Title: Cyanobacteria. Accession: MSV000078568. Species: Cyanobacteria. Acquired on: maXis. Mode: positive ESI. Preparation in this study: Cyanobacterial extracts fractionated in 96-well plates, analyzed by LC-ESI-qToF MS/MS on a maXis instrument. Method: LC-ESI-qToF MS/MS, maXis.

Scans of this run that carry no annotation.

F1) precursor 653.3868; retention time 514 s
158.9636;0.094
217.1915;0.062
226.9455;0.089
248.1283;0.077
249.9530;0.067
278.1224;0.082
288.9155;0.062
290.1413;0.089
337.1040;0.177
337.2343;0.060
339.2841;1.000
339.8148;0.089
340.2378;0.067
340.2867;0.314
341.2888;0.069
350.1395;0.082
371.1660;0.077
371.2197;0.067
372.1597;0.065
421.3216;0.086
425.1169;0.060
435.8774;0.067
501.2444;0.065
514.8087;0.067
519.8467;0.065
557.1564;0.079
568.3120;0.074
570.2589;0.084
575.2709;0.065
596.3907;0.069
606.3372;0.087
636.4224;0.072
649.9284;0.094
650.9130;0.069
650.9486;0.069
651.2888;0.062

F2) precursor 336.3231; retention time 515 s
91.9938;0.535
98.9779;0.347
112.9902;0.406
130.9998;0.465
178.1257;0.891
180.9892;0.347
187.1313;1.000
188.9123;0.386
189.1284;0.376
200.9645;0.485
223.7483;0.426
258.2867;0.436
269.1516;0.406
276.2171;0.614
276.8591;0.396
277.1804;0.396
278.1222;0.495
281.2126;0.347
282.2177;0.307
293.2034;0.554
299.2138;0.357
313.8582;0.505
317.3055;0.347
318.3057;0.347
322.6737;0.426
329.2525;0.347

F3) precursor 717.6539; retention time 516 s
208.8097;0.038
281.2038;0.078
299.2207;0.042
305.1410;0.040
309.2430;0.037
335.2639;0.036
336.2850;0.037
337.2601;0.051
339.2821;0.043
341.2225;0.034
355.2512;0.378
356.2546;0.204
357.2634;0.047
364.1716;0.035
373.2599;0.212
374.2624;0.059
398.2520;0.036
399.2076;0.102
400.2237;0.062
401.2031;0.037
401.2560;1.000
402.2617;0.446
403.2619;0.092
405.2467;0.057
419.2661;0.056
420.2732;0.057
558.3930;0.036
560.2521;0.041
564.9821;0.039
641.4786;0.035
660.2844;0.036
671.5531;0.050
672.5536;0.052
675.6064;0.036
678.4078;0.035
699.5847;0.038

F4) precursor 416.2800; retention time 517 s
100.0720;0.064
117.0326;0.050
121.0976;0.060
131.9430;0.042
132.9553;0.042
140.0275;0.047
149.0223;0.043
166.9890;0.073
181.0473;0.052
202.9417;0.043
213.2357;0.056
232.2131;0.043
264.1701;0.063
278.2654;0.068
279.1990;0.041
285.1462;0.041
291.2644;0.050
295.1871;0.047
317.2951;0.046
332.2607;0.043
333.2119;0.047
339.2886;1.000
339.3576;0.053
340.2845;0.318
341.2890;0.094
357.1945;0.041
369.7490;0.068
370.2176;0.074
371.2246;0.043
375.2493;0.042
385.1968;0.038
389.2235;0.043
401.2602;0.080
413.2867;0.039
413.3357;0.089

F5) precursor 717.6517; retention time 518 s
98.9745;0.038
226.1307;0.037
234.9019;0.034
280.7144;0.035
281.2165;0.046
282.1968;0.038
299.2254;0.040
300.2075;0.040
308.8690;0.045
317.2372;0.072
322.3064;0.039
334.8854;0.037
336.7672;0.034
337.2411;0.034
339.2186;0.037
347.1487;0.035
353.2415;0.035
355.2519;0.421
356.2529;0.141
357.2664;0.055
365.2399;0.034
373.2589;0.228
397.2853;0.037
398.9677;0.053
399.2106;0.127
400.2119;0.112
401.2560;1.000
402.2573;0.434
403.2565;0.085
405.1930;0.036
405.2645;0.035
407.2568;0.036
419.2683;0.094
671.5514;0.064
672.5670;0.057
715.4113;0.061

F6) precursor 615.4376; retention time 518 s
170.0895;0.176
184.0971;0.168
231.1682;0.172
249.1235;0.148
253.0907;0.152
293.1906;0.152
299.1120;0.164
299.1864;0.160
299.9731;0.148
301.1316;0.196
305.1413;0.152
305.1891;0.188
339.2930;0.172
344.2145;0.160
361.2724;0.156
386.2455;0.176
392.2228;0.168
431.2454;0.152
448.1498;0.180
448.2414;0.216
449.2481;0.336
450.2166;0.180
456.2456;0.168
457.3813;0.160
458.8167;0.180
480.2216;0.160
486.1956;1.000
487.2043;0.644
488.1986;0.336
490.2078;0.168
547.3455;0.184
562.2423;0.168
581.3149;0.196
596.3965;0.164
599.3649;0.168
613.3483;0.300

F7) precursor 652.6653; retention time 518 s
336.2784;0.108
336.7806;0.050
337.2826;0.022
339.2868;1.000
340.2899;0.156
494.4280;0.048
494.9281;0.035

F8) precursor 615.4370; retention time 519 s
173.1158;0.204
184.8830;0.180
223.1087;0.218
251.9200;0.227
275.2026;0.185
291.1794;0.176
300.9624;0.194
301.1333;0.190
303.1521;0.185
305.0154;0.231
330.1993;0.199
333.0770;0.185
333.2332;0.222
339.2838;0.171
341.1485;0.190
344.2100;0.194
359.2394;0.338
386.2577;0.454
387.2655;0.218
400.2735;0.180
405.3041;0.180
408.2181;0.194
428.7847;0.180
434.1462;0.171
448.2336;0.449
457.7846;0.171
486.1992;1.000
486.2885;0.231
487.2016;0.375
488.2004;0.893
489.2201;0.250
490.2022;0.176
498.9876;0.176
527.3374;0.171
581.2127;0.180
613.3431;0.208

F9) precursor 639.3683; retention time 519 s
260.0006;0.301
318.3022;0.349
320.1156;0.295
336.7737;0.384
337.0035;0.295
338.0349;0.384
412.1601;0.295
425.2283;0.295
451.2253;0.308
465.2263;0.397
475.2150;0.301
482.3511;0.356
487.2209;0.343
492.2249;0.425
493.2225;0.418
493.2605;0.329
504.2349;0.486
510.2308;0.315
521.2430;0.370
526.2474;0.349
537.2734;0.363
538.2516;1.000
540.3640;0.411
547.2392;0.589
548.2546;0.343
561.2464;0.562
562.2534;0.603
564.8204;0.315
565.2396;0.370
570.1016;0.301
581.2463;0.315
585.2652;0.356
590.2391;0.329
593.2402;0.349
621.2806;0.528
622.2736;0.911

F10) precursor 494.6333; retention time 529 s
101.0535;0.554
156.9172;0.506
194.0226;0.614
195.0775;0.446
226.9500;0.446
238.0683;0.602
242.2874;0.482
255.1070;0.482
261.1275;0.434
270.3177;0.976
288.2890;0.446
288.9139;1.000
292.0928;0.578
314.3194;0.434
335.2479;0.422
345.2251;0.686
362.9206;0.482
365.2908;0.434
379.9153;0.506
390.9565;0.590
395.2773;0.554
413.7969;0.482
419.3127;0.518
420.2914;0.530
449.2510;0.470
453.1877;0.434
453.2767;0.434
455.3255;0.482
455.3739;0.735
455.9797;0.434
456.4008;0.482
472.8381;0.819
491.3294;0.518
492.2088;0.518
492.5521;0.482

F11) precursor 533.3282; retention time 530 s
181.1267;0.084
189.0648;0.066
189.1633;0.083
195.0907;0.066
359.0721;0.069
393.1787;0.066
438.8222;0.085
442.2179;0.085
443.2314;0.066
453.7722;0.071
457.2607;0.073
471.2520;0.099
472.2191;0.106
477.2138;0.105
478.2487;0.083
485.2022;0.081
487.2000;0.069
487.2362;0.159
489.2280;0.141
495.9674;0.069
496.3442;0.081
500.2178;0.119
501.2267;0.145
505.1977;0.069
505.2509;0.176
513.7233;0.073
515.2392;1.000
516.2460;0.324
516.3293;0.069
517.2500;0.222
518.2439;0.106
521.8884;0.087
530.4065;0.076
530.4569;0.073
531.2869;0.074
531.3896;0.090

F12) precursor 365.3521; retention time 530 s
158.9613;0.628
184.8823;0.458
185.1449;0.660
216.8417;0.404
217.1114;0.564
224.0989;0.425
225.1608;0.394
226.9510;1.000
261.9577;0.415
285.9989;0.394
299.1997;0.521
307.1696;0.394
317.0631;0.521
331.2006;0.394
363.1261;0.383
363.1629;0.862
363.2436;0.394
363.3537;0.415

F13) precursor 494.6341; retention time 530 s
103.0396;0.717
137.1335;0.471
169.0700;0.517
196.1239;0.412
200.2535;0.494
226.9501;0.459
242.2903;0.835
261.1048;0.494
270.3077;0.435
288.9279;0.447
307.1661;0.506
321.7941;0.541
340.4199;0.494
349.1890;0.576
359.1664;0.506
379.0349;0.553
431.4287;0.459
449.2522;1.000
455.3846;0.482
466.2613;0.529
477.3577;0.565
490.8483;0.459
492.5252;0.435
492.5542;0.471

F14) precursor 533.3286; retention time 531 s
251.1528;0.045
433.2350;0.038
441.2023;0.047
442.2154;0.048
443.2212;0.035
445.2343;0.049
447.2213;0.051
458.2407;0.035
459.2527;0.041
460.2536;0.053
461.2376;0.039
470.2498;0.036
471.1808;0.058
471.2528;0.070
472.2447;0.035
473.2258;0.037
473.2604;0.039
476.2163;0.037
477.2574;0.066
485.1897;0.049
486.1918;0.050
487.2487;0.099
488.2462;0.040
489.2342;0.042
489.2641;0.067
499.2127;0.041
500.2229;0.262
501.2210;0.098
502.2227;0.037
505.2587;0.088
506.2549;0.067
515.2416;1.000
516.2427;0.502
517.2509;0.129
518.2420;0.065
519.2394;0.055

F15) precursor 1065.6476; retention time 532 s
163.1072;0.045
171.1154;0.042
207.1012;0.054
209.0475;0.052
352.1259;0.067
425.1400;0.041
437.1874;0.039
461.7561;0.046
466.5453;0.052
486.2563;0.056
487.2380;0.048
515.2438;0.066
516.2618;0.054
525.3907;0.043
532.2142;0.045
533.0062;0.034
533.2524;1.000
533.3477;0.052
534.2542;0.600
535.2549;0.261
535.3289;0.063
536.2736;0.084
536.3267;0.043
537.2612;0.053
555.2352;0.033
603.4565;0.057
619.1476;0.041
629.7603;0.043
711.2100;0.040
962.4155;0.041

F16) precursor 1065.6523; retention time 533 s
208.1446;0.038
226.9454;0.058
268.9512;0.054
288.9173;0.035
290.2177;0.042
325.2046;0.034
330.2846;0.032
359.6640;0.045
437.1812;0.047
454.1787;0.041
499.2120;0.041
513.1861;0.038
515.2154;0.038
515.2499;0.032
516.2383;0.055
516.2745;0.032
516.3333;0.043
532.0480;0.034
532.2403;0.033
532.5944;0.039
533.1848;0.040
533.2519;1.000
533.4838;0.032
534.2560;0.437
534.3825;0.035
535.2596;0.213
536.2662;0.061
537.2219;0.022
537.8939;0.037
690.4252;0.042
695.1710;0.037
737.9066;0.032
865.5881;0.027
932.7274;0.039
1007.3477;0.032

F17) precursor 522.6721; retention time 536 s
135.0557;0.656
184.8905;0.738
245.9658;1.000
255.2213;0.590
263.1380;0.623
270.3101;0.803
270.9612;0.902
356.2832;0.623
360.2082;0.770
379.2676;0.574
406.8468;0.738
439.2936;0.721
473.8424;0.606
519.3547;0.688
520.2577;0.688
520.3076;0.688
521.1160;0.672

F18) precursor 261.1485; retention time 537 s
45.0380;0.495
113.0979;0.517
130.9978;0.440
156.8923;0.451
171.9939;0.506
184.9664;0.495
248.3062;0.616
258.2797;0.429
259.0995;0.539
259.1407;1.000
259.2739;0.440

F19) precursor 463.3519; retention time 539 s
107.0825;0.392
124.9932;0.492
128.9511;0.323
138.1001;0.300
143.0432;0.300
172.1034;0.323
226.9591;0.285
237.8993;0.323
262.9475;0.323
263.1057;0.269
353.2918;1.000
356.2344;0.323
360.0420;0.292
365.2911;0.285
378.7484;0.392
383.3441;0.331
386.1313;0.269
394.2055;0.269
398.8898;0.308
406.2208;0.292
425.1726;0.408
426.1417;0.285
449.3530;0.308

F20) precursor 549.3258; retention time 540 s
144.0805;0.163
158.9630;0.215
164.9167;0.203
248.2057;0.207
251.0733;0.183
280.8929;0.255
314.1415;0.223
353.3018;0.315
395.1980;0.203
404.2197;0.211
419.2164;0.183
420.2267;0.235
421.2394;0.418
433.2086;0.175
446.1862;0.187
447.1802;0.267
448.1813;0.231
448.2243;0.179
461.1951;0.538
462.2001;0.379
464.9560;0.215
465.2307;0.195
476.2191;0.980
477.2299;0.932
478.2269;0.263
478.2627;0.259
479.2730;0.195
481.2705;0.191
488.2125;0.323
493.2578;0.187
503.2443;0.872
504.2474;0.319
505.2531;0.283
521.2535;1.000
522.2480;0.526
531.2375;0.183

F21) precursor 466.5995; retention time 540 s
101.0014;1.000
129.9860;0.655
136.0865;1.000
158.9705;0.724
178.0332;0.672
197.1006;0.672
207.1756;0.621
242.2904;0.758
252.8867;0.896
270.8610;0.879
294.9294;0.638
332.8035;0.621
353.2911;0.569
386.9765;0.638
414.4082;0.603
421.2709;0.707
421.8634;0.862
426.2362;0.655
462.9242;0.741
463.2668;0.931
463.3072;0.776
464.3253;0.500

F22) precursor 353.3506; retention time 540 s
137.1266;0.506
160.1420;0.444
177.1712;0.543
177.9004;0.531
199.1876;0.765
220.9373;0.716
288.9245;0.642
295.2849;0.494
296.2912;0.592
313.1595;0.444
322.7727;0.481
331.2933;1.000
332.3027;0.506
336.3345;0.642
350.1977;0.605
351.1897;0.518
351.2759;0.765

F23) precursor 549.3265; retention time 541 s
201.1136;0.105
288.9078;0.105
355.3150;0.111
392.2021;0.103
395.2320;0.127
420.2323;0.137
421.2371;0.185
422.2534;0.103
447.1783;0.204
447.2122;0.127
448.1770;0.230
459.1897;0.137
461.1913;0.333
462.2075;0.105
463.2158;0.153
475.2144;0.242
476.2201;1.000
477.2209;0.234
477.2598;0.702
478.2456;0.188
479.2679;0.169
489.2269;0.206
490.2327;0.159
493.2524;0.143
503.2430;0.516
504.2499;0.323
505.2509;0.137
521.2567;0.462
521.6299;0.141
522.2585;0.149
523.2589;0.103
526.7695;0.107
532.3339;0.103
546.4215;0.141
547.3403;0.101
547.3786;0.169

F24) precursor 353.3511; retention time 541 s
117.0170;0.591
133.9825;0.705
147.0845;0.722
164.0797;0.639
195.1443;0.853
253.2383;0.722
256.0902;0.771
276.9611;0.656
277.1400;0.606
288.9104;0.787
295.2373;0.623
313.2866;0.689
316.2029;0.885
321.0876;0.705
325.8121;0.689
331.0996;0.656
331.2988;1.000
334.2503;0.591
334.8473;0.705
351.2112;0.689
351.2639;0.722

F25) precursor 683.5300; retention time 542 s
175.1823;0.047
216.9357;0.069
228.0971;0.052
261.1212;0.054
283.2662;0.060
303.1234;0.051
335.9590;0.069
353.2994;1.000
354.3068;0.332
355.3106;0.118
391.2755;0.047
395.3328;0.054
401.3344;0.046
421.2999;0.054
478.9380;0.046
491.2238;0.051
498.8619;0.048
514.2383;0.046
527.1579;0.051
528.2185;0.050
538.2275;0.058
549.2836;0.050
550.8264;0.051
680.3115;0.038
681.3168;0.059
681.4358;0.056

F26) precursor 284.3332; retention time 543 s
102.0906;0.667
107.0971;0.850
114.0907;0.683
123.0432;1.000
137.1363;0.800
190.1203;0.583
195.1418;0.600
199.1488;0.650
247.2424;0.983
265.2444;0.867
266.2664;0.716
272.8699;0.700
273.8867;0.850
282.1992;0.650
282.2801;0.600
284.3321;0.750

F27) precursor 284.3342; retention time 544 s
102.0928;0.865
117.1119;0.847
123.0851;0.932
125.1003;0.831
127.1453;0.763
156.1356;0.661
161.1436;0.695
196.0602;0.644
206.1289;0.678
224.1441;0.797
269.8665;1.000
275.0471;0.695
282.2626;0.593

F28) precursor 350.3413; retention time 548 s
54.0496;0.517
131.0021;0.396
141.0838;0.462
151.1084;0.396
160.1343;1.000
185.0392;0.616
203.2413;0.561
209.1394;0.483
281.0995;0.517
330.0643;0.385
331.3166;0.462
332.3213;0.363
347.9034;0.385

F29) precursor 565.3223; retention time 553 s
129.0570;0.234
156.9865;0.240
158.9643;0.599
191.1718;0.287
226.9508;1.000
235.1229;0.266
252.1333;0.260
294.9325;0.438
309.0902;0.240
316.1700;0.318
347.2645;0.307
362.9259;0.526
383.1639;0.219
392.1919;0.287
395.2058;0.375
396.2021;0.240
420.2321;0.234
421.2275;0.365
422.2385;0.323
430.9194;0.219
434.2304;0.287
435.2723;0.302
453.2117;0.245
459.2265;0.255
469.1999;0.260
488.1745;0.229
492.2120;0.276
493.2415;0.250
503.2405;0.745
504.2514;0.401
505.2074;0.318
521.2517;0.427
523.2747;0.266
537.2527;0.328
562.3729;0.401
563.3951;0.979

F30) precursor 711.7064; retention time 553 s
200.9436;0.073
226.9346;0.086
227.9430;0.081
246.2274;0.077
253.1551;0.110
271.1454;0.081
278.0907;0.079
301.1091;0.081
311.1756;0.081
311.8289;0.077
323.2118;0.081
332.1386;0.075
333.0314;0.075
348.2517;0.083
353.3018;1.000
354.3131;0.251
355.3035;0.165
362.9357;0.073
381.2891;0.316
385.1571;0.098
385.2664;0.079
386.0951;0.075
386.2632;0.122
418.8837;0.073
424.8996;0.079
441.8949;0.090
444.8786;0.106
464.8303;0.090
507.0591;0.075
532.8878;0.098
635.3192;0.083
636.7847;0.090
662.7775;0.079
707.5081;0.077
709.3303;0.077
709.4125;0.081

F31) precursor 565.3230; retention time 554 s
107.9721;0.239
214.2564;0.235
235.1234;0.607
236.1294;0.406
242.1175;0.248
347.2431;0.312
348.2496;0.316
362.9236;0.483
395.2094;0.547
396.2193;0.308
405.2047;0.415
420.2393;0.380
421.2275;0.282
430.9082;0.321
434.2341;0.256
447.2489;0.286
452.2166;0.650
462.2203;0.312
463.1842;0.560
466.5331;0.338
479.2143;0.227
479.2565;0.342
488.2357;0.603
492.2077;0.530
493.2164;0.342
493.2572;0.346
494.2526;0.274
503.2426;0.829
504.2422;0.671
505.2541;0.329
519.2443;0.227
521.2538;1.000
522.2533;0.530
537.2501;0.718
538.2487;0.304
563.3975;0.620

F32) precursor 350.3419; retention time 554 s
117.0645;1.000
133.1340;0.692
149.0243;0.885
154.0241;0.769
185.1290;0.692
194.1394;0.923
203.1482;0.769
211.1970;0.865
228.1394;0.980
261.0378;0.885
273.9952;0.808
291.1416;0.750
295.2273;0.673
328.1624;0.808
331.2485;0.769
331.3064;0.692
348.2904;0.750

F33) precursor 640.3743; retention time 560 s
261.0284;0.210
295.0771;0.259
310.1495;0.215
343.1472;0.215
385.2334;0.224
402.2247;0.220
419.2281;0.224
420.2302;0.210
421.2312;0.556
421.3211;0.239
422.2431;0.322
448.2538;0.244
451.2155;0.312
452.2216;0.395
459.2545;0.283
465.2280;0.610
466.2388;0.483
475.1997;0.215
492.2198;0.307
504.2553;0.376
507.2715;0.332
508.2668;0.302
523.2379;0.234
534.2559;0.215
535.2744;0.605
536.2695;0.273
537.2557;0.366
539.2493;0.346
552.2736;1.000
553.2751;0.337
561.2484;0.503
562.2612;0.415
579.2604;0.395
598.1165;0.244
618.2679;0.244
621.2805;0.278

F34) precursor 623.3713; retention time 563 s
147.1142;0.262
227.2004;0.262
261.1095;0.599
262.1161;0.355
264.1250;0.297
348.9346;0.302
417.0603;0.285
433.2811;0.331
436.1774;0.268
451.2142;0.273
452.2246;0.308
475.2123;0.366
476.2154;0.546
486.3687;0.268
503.2392;0.430
504.2414;0.401
518.2281;0.291
519.2171;0.262
530.3043;0.349
536.2755;0.302
537.2765;0.390
545.2578;1.000
546.2557;0.419
564.2610;0.268
565.2730;0.575
573.2435;0.616
573.3102;0.297
574.2596;0.390
577.2865;0.413
578.2924;0.401
591.2556;0.378
605.2864;0.634
606.2780;0.436
621.2711;0.605
621.3805;0.291
621.4324;0.337

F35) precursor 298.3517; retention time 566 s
104.8759;0.066
153.1333;0.057
155.1049;0.081
158.1549;0.069
184.9770;0.080
186.8928;0.072
207.0007;0.060
209.1998;0.054
254.8938;0.057
255.2816;0.055
256.2612;1.000
257.2679;0.356
298.3534;0.057

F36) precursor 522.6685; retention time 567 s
135.0537;0.468
184.8862;0.403
185.1372;0.584
185.8826;0.494
200.9586;0.532
223.0906;0.507
251.1180;0.468
252.8809;0.468
272.1864;0.636
320.8550;1.000
345.3810;0.532
357.1296;0.468
362.9336;0.571
378.2304;0.507
385.2683;0.532
399.1808;0.753
436.7163;0.545
439.2903;0.520
453.3558;0.598
455.3432;0.598
464.5298;0.403
479.2645;0.598
486.4327;0.532
487.3022;0.753
506.8015;0.675
520.3257;0.480
520.5764;0.766
522.6680;0.624

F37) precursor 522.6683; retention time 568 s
121.0998;0.307
140.0770;0.474
191.1017;0.333
195.1478;0.333
231.1862;0.342
268.2940;0.447
270.3181;1.000
298.8123;0.316
317.8980;0.333
337.1870;0.307
388.8480;0.421
419.2982;0.360
451.2725;0.386
456.8490;0.342
464.5249;0.368
478.5392;0.377
485.2803;0.368
504.4937;0.324
519.4252;0.324
520.1694;0.395
520.5905;0.491
522.6688;0.430

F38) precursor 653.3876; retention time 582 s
117.0948;0.215
226.9478;0.372
243.0724;0.224
262.1937;0.220
379.9212;0.251
407.2267;0.350
422.2387;0.507
451.2106;0.767
464.1852;0.233
465.2212;0.686
466.2271;0.287
475.2166;0.247
492.2032;0.448
503.2408;0.484
504.2528;0.762
515.7794;0.215
522.2933;0.242
523.2930;0.363
547.2309;0.220
549.2883;0.784
550.2953;0.291
551.2859;0.287
563.2541;0.224
565.2706;0.291
566.2905;1.000
567.2803;0.430
575.2645;0.861
576.2608;0.264
593.2734;0.318
594.2880;0.327
607.2788;0.525
608.2869;0.215
620.4423;0.215
635.2733;0.453
636.2881;0.264
651.3896;0.264

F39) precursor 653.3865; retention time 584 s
158.9625;0.273
193.1567;0.278
311.1742;0.278
327.1329;0.262
362.9255;0.305
403.2077;0.283
421.2220;0.305
421.2662;0.267
435.2669;0.439
447.2901;0.262
447.9113;0.246
451.2144;0.679
465.2279;0.476
473.8487;0.241
493.1106;0.294
493.2249;0.262
503.2524;0.380
504.2532;0.652
513.4325;0.294
520.2007;0.267
520.2916;0.241
521.2897;0.428
548.1924;0.246
548.8309;0.278
549.2775;0.369
550.2863;0.615
552.2711;0.299
566.2885;1.000
575.2666;0.422
582.3076;0.246
593.2809;0.251
609.2871;0.412
615.9847;0.246
635.2869;0.433
649.4909;0.262
651.4291;0.396

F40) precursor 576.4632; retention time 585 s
122.0303;0.512
135.0542;0.477
156.1859;0.616
161.1165;0.500
175.0804;0.465
175.9452;0.477
178.1139;0.454
226.9496;1.000
238.9055;0.500
263.1257;0.593
291.1190;0.512
308.8880;0.465
321.1320;0.442
324.8661;0.721
341.3423;0.477
343.1188;0.454
371.8226;0.489
439.7515;0.454
444.8698;0.442
460.2161;0.454
499.8517;0.500
500.7732;0.489
509.7288;0.512
541.8329;0.558
547.7228;0.628
549.7787;0.512
561.2810;0.570
565.4095;0.546
565.9150;0.454
566.3885;0.454
569.3085;0.489
573.3959;0.558
573.6058;0.442
573.9106;0.628
574.4072;0.721
574.5129;0.500
